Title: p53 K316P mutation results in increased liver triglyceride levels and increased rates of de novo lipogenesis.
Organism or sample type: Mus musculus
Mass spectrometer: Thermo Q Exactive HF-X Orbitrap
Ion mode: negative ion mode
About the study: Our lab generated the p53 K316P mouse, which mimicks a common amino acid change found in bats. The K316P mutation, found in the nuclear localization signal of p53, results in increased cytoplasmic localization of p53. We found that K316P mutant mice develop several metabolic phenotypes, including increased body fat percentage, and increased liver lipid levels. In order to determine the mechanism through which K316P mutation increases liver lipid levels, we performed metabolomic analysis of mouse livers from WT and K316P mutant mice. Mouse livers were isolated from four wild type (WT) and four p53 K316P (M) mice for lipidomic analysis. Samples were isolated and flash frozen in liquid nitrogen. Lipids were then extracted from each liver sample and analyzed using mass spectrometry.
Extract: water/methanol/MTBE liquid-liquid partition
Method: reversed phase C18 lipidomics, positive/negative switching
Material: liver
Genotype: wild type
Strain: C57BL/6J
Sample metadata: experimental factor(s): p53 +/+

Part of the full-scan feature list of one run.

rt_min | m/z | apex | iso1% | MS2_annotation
9.22 | 766.5406 | 6.7e7 | 48 |
9.22 | 1608.1219 | 1.4e7 | 108 |
9.22 | 894.5489 | 3.3e6 | 63 |
9.22 | 1641.0954 | 2.9e6 | 91 |
9.24 | 859.5356 | 5.5e7 | 49 | PI 36:3, C45H81O13P [M-H]-
9.24 | 876.5774 | 1.2e7 | 52 |
9.24 | 748.4934 | 5.9e6 | 42 | PE 37:6, C42H72NO8P [M-H]-
9.24 | 1564.0596 | 1.5e6 | 100 |
9.26 | 782.4991 | 2.3e7 | 48 | C42H73NO10P-
9.26 | 1544.0708 | 6.3e6 | 92 |
9.26 | 695.4665 | 3.0e6 | 52 |
9.26 | 1494.0557 | 2.7e6 | 70 |
9.29 | 762.5092 | 7.5e7 | 46 | PE 38:6, C43H74NO8P [M-H]-
9.29 | 712.4936 | 3.4e7 | 43 | PE 34:3, C39H72NO8P [M-H]-
9.29 | 812.5487 | 8.7e6 | 41 |
9.29 | 774.5079 | 4.4e6 | 46 |
9.29 | 752.5246 | 2.9e6 | 52 |
9.29 | 733.5518 | 2.7e6 | 52 | SM 33:1;O2, C38H77N2O6P [M+HCOO]-
9.29 | 673.5296 | 2.3e6 | 39 |
9.29 | 789.5271 | 1.4e6 | - |
9.29 | 1526.0241 | 1.2e6 | - |
9.31 | 808.5146 | 5.8e6 | - |
9.31 | 830.4977 | 2.6e6 | 57 |
9.31 | 780.4811 | 1.5e6 | - |
9.33 | 745.5039 | 5.1e7 | 44 | PG 34:2, C40H75O10P [M-H]-
9.33 | 736.4936 | 3.1e7 | 47 |
9.33 | 838.5620 | 6.7e6 | 48 |
9.33 | 804.4813 | 2.7e6 | 49 |
9.33 | 778.5409 | 2.3e6 | 48 |
9.33 | 813.4914 | 1.3e6 | - |
9.35 | 815.5325 | 3.9e6 | - |
9.38 | 773.5347 | 9.3e6 | 41 |
9.38 | 1542.0539 | 1.7e6 | 73 |
9.40 | 800.5462 | 5.4e7 | 47 |
9.40 | 740.5239 | 1.8e7 | 47 |
9.40 | 1569.0747 | 3.5e6 | - |
9.40 | 1552.0706 | 1.3e6 | - |
9.42 | 1606.1070 | 1.1e7 | 106 |
9.42 | 788.5495 | 4.6e6 | 64 |
9.42 | 918.5494 | 4.3e6 | 68 |
9.42 | 1724.1118 | 3.0e6 | 101 |
9.42 | 1632.1216 | 2.5e6 | 89 |
9.42 | 728.5247 | 2.5e6 | - |
9.44 | 850.5618 | 9.2e8 | 52 |
9.44 | 790.5406 | 2.9e8 | 51 |
9.44 | 1656.1239 | 1.3e8 | 100 |
9.44 | 1544.0702 | 7.2e6 | 110 |
9.44 | 851.0111 | 5.4e6 | - |
9.44 | 1596.1011 | 4.5e6 | - |
9.44 | 850.0903 | 3.2e6 | - |
9.44 | 1594.0982 | 2.5e6 | 111 |
9.44 | 1547.0831 | 1.9e6 | - |
9.47 | 1682.1392 | 2.8e7 | 102 |
9.47 | 840.5325 | 3.1e6 | 44 |
9.47 | 218.7208 | 2.8e6 | - |
9.49 | 876.5772 | 1.3e8 | 54 | C48H82NO8P [M+HCOO]-
9.49 | 816.5560 | 4.3e7 | 44 |
9.49 | 1708.1529 | 2.4e6 | 127 |
9.49 | 1622.1187 | 1.8e6 | - |
9.51 | 738.5090 | 1.2e8 | 45 | PE 36:4, C41H74NO8P [M-H]-
9.51 | 712.4933 | 4.7e7 | 44 | C39H72NO8P [M-H]-
9.51 | 871.5345 | 2.1e7 | 49 | PI 37:4, C46H81O13P [M-H]-
9.51 | 799.5504 | 6.2e6 | - |
9.51 | 754.5415 | 2.1e6 | 42 |
9.51 | 867.5513 | 1.7e6 | - |
9.51 | 480.3100 | 1.3e6 | - |
9.53 | 750.5089 | 4.7e7 | 45 |
9.53 | 771.5192 | 2.0e7 | 40 |
9.53 | 265.1481 | 1.6e7 | - |
9.53 | 773.5338 | 9.8e6 | 44 | C42H79O10P [M-H]-
9.53 | 745.5044 | 9.6e6 | - | PG 34:2, C40H75O10P [M-H]-
9.53 | 724.4934 | 9.5e6 | 47 | PE 35:4, C40H72NO8P [M-H]-
9.53 | 885.5509 | 8.7e6 | 51 | PI 38:4, C47H83O13P [M-H]-
9.53 | 736.4934 | 7.5e6 | 53 |
9.53 | 869.5565 | 6.9e6 | 67 |
9.53 | 814.5649 | 4.5e6 | 46 |
9.53 | 744.4980 | 3.6e6 | - |
9.53 | 897.5499 | 3.3e6 | - |
9.53 | 602.4826 | 3.1e6 | - |
9.53 | 311.1689 | 3.0e6 | - |
9.53 | 770.5135 | 2.5e6 | - |
9.53 | 505.3514 | 1.9e6 | - |
9.53 | 760.4939 | 1.7e6 | - |
9.53 | 807.5016 | 1.7e6 | - |
9.53 | 441.2532 | 1.5e6 | - |
9.55 | 740.5479 | 1.7e8 | 44 |
9.55 | 739.5431 | 7.8e6 | - |
9.55 | 808.5140 | 7.4e6 | 46 |
9.55 | 293.1794 | 6.5e6 | - |
9.55 | 309.1743 | 3.8e6 | - |
9.55 | 353.2005 | 3.3e6 | - |
9.55 | 797.5347 | 3.2e6 | - |
9.55 | 325.1844 | 3.0e6 | - |
9.55 | 883.5356 | 2.9e6 | - |
9.55 | 733.5035 | 2.6e6 | - |
9.55 | 397.2264 | 2.5e6 | - |
9.55 | 857.5199 | 1.7e6 | - |
9.55 | 339.2002 | 1.7e6 | - |
9.55 | 337.2057 | 1.6e6 | - |
9.55 | 833.5196 | 1.3e6 | - |
9.57 | 902.5934 | 6.9e6 | 49 | C50H84NO8P [M+HCOO]-
9.57 | 776.5233 | 2.4e6 | - |
9.60 | 847.5358 | 2.5e6 | - | PI 35:2, C44H81O13P [M-H]-
9.62 | 909.5515 | 4.5e7 | 53 | PI 40:6, C49H83O13P [M-H]-
9.62 | 1568.0705 | 9.9e6 | 106 |
9.62 | 830.4971 | 9.1e6 | 52 |
9.62 | 1594.0888 | 3.4e6 | 104 |
9.62 | 753.5443 | 2.2e6 | - |
9.64 | 1526.0237 | 6.8e7 | 91 |
9.64 | 762.8923 | 5.2e6 | - |
9.66 | 762.5093 | 9.0e8 | 47 | PE 38:6, C43H74NO8P [M-H]-
9.66 | 1552.0390 | 1.6e7 | 102 |
9.66 | 327.2331 | 4.2e6 | - |
9.68 | 1544.0708 | 1.4e8 | 98 |
9.68 | 1494.0543 | 4.6e6 | 93 |
9.71 | 826.5621 | 8.1e8 | 49 |
9.71 | 766.5406 | 2.6e8 | 47 |
9.71 | 788.5251 | 1.9e8 | 49 | PE 40:7, C45H76NO8P [M-H]-
9.71 | 1608.1225 | 1.1e8 | 94 |
9.71 | 1570.0858 | 5.2e7 | 103 |
9.71 | 791.5341 | 6.8e6 | - |
9.71 | 303.2329 | 3.7e6 | - |
9.71 | 1579.0584 | 3.0e6 | - |
9.71 | 826.1521 | 2.1e6 | - |
9.71 | 1578.0538 | 1.8e6 | - |
9.73 | 1634.1379 | 4.1e7 | 98 |
9.73 | 716.5247 | 9.5e6 | 42 |
9.73 | 1596.1013 | 8.2e6 | 104 |
9.73 | 1558.1033 | 7.8e6 | 80 |
9.73 | 826.9949 | 4.7e6 | - |
9.73 | 218.7181 | 4.6e6 | - |
9.73 | 767.4845 | 3.3e6 | 56 |
9.73 | 1491.0918 | 2.4e6 | - |
9.75 | 852.5774 | 2.0e8 | 55 |
9.75 | 792.5566 | 6.5e7 | 47 |
9.75 | 687.5455 | 3.5e7 | 39 |
9.75 | 776.5463 | 2.1e7 | 49 |
9.75 | 1529.1300 | 9.7e6 | 118 |
9.75 | 1660.1532 | 5.5e6 | 117 |
9.75 | 864.5771 | 3.5e6 | - |
9.75 | 894.5492 | 2.8e6 | 54 |
9.75 | 1465.0771 | 2.5e6 | 132 |
9.77 | 747.5671 | 4.1e7 | 41 |
9.77 | 782.6387 | 4.6e6 | - |
9.79 | 878.5928 | 1.2e7 | 49 | C48H84NO8P [M+HCOO]-
9.79 | 747.4984 | 8.6e6 | - |
9.79 | 815.5445 | 3.4e6 | - |
9.81 | 834.5305 | 8.1e7 | 54 | C46H77NO10P-
9.81 | 1584.1224 | 2.2e7 | 104 |
9.81 | 1520.0695 | 8.2e6 | 105 |
9.81 | 1592.0925 | 6.5e6 | 119 |
9.81 | 1667.1135 | 2.6e6 | - |
9.84 | 870.5490 | 3.1e6 | - |
9.84 | 865.5803 | 2.6e6 | - |
9.86 | 885.5512 | 1.0e9 | 53 |
9.86 | 802.5618 | 8.2e8 | 49 |
9.86 | 742.5404 | 2.8e8 | 50 |
9.86 | 1560.1227 | 1.5e8 | 99 |
9.86 | 1643.1134 | 7.8e7 | 98 |
9.86 | 1772.1098 | 8.4e6 | 93 |
9.86 | 911.5676 | 6.8e6 | 69 | PI 40:5, C49H85O13P [M-H]-
9.86 | 279.2327 | 3.9e6 | - |
9.86 | 744.4898 | 2.9e6 | - |
9.88 | 1586.1363 | 3.5e7 | 85 |
9.88 | 1669.1295 | 9.9e6 | 95 |
9.88 | 218.7148 | 6.0e6 | - |
9.90 | 802.9698 | 4.5e6 | - |
9.92 | 1496.0705 | 7.0e7 | 88 |
9.92 | 1625.0658 | 6.5e6 | 93 |
9.92 | 1526.1000 | 3.4e6 | - |
9.94 | 738.5091 | 4.5e8 | 45 |
9.94 | 1522.0855 | 6.0e7 | 92 |
9.94 | 1478.0231 | 2.1e7 | 84 | C82H147N2O16P2-
9.94 | 1548.1012 | 1.4e7 | 104 |
9.94 | 303.2328 | 4.8e6 | - |
9.94 | 1652.0860 | 4.5e6 | - |
9.94 | 738.8670 | 2.1e6 | - |
9.96 | 764.5247 | 5.4e8 | 46 |
9.96 | 747.5201 | 7.6e7 | 44 | PG 34:1, C40H77O10P [M-H]-
9.96 | 1504.0393 | 3.5e7 | 91 |
9.96 | 1530.0542 | 2.5e7 | 104 |
9.96 | 806.4974 | 3.5e6 | - |
9.98 | 832.5129 | 5.4e6 | 48 |
9.98 | 1572.1021 | 4.8e6 | 98 |
9.98 | 688.4921 | 3.5e6 | - |
9.98 | 1627.0752 | 2.5e6 | - |
9.98 | 698.5584 | 2.4e6 | - |
9.98 | 764.9002 | 2.4e6 | - |
10.00 | 861.5514 | 1.4e8 | 51 |
10.00 | 852.5774 | 3.1e7 | 58 |
10.00 | 792.5561 | 1.1e7 | 58 |
10.00 | 797.5359 | 2.9e6 | - |
10.02 | 790.5398 | 1.4e7 | 48 |
10.02 | 1568.0944 | 3.2e6 | 83 |
10.02 | 1619.1105 | 2.9e6 | 118 |
10.02 | 1577.0594 | 2.2e6 | - |
10.05 | 810.5307 | 1.7e8 | 48 |
10.05 | 723.4982 | 1.9e7 | 46 | PA 38:4, C41H73O8P [M-H]-
10.05 | 1612.1537 | 1.6e7 | 90 |
10.05 | 1594.1063 | 1.2e7 | 100 |
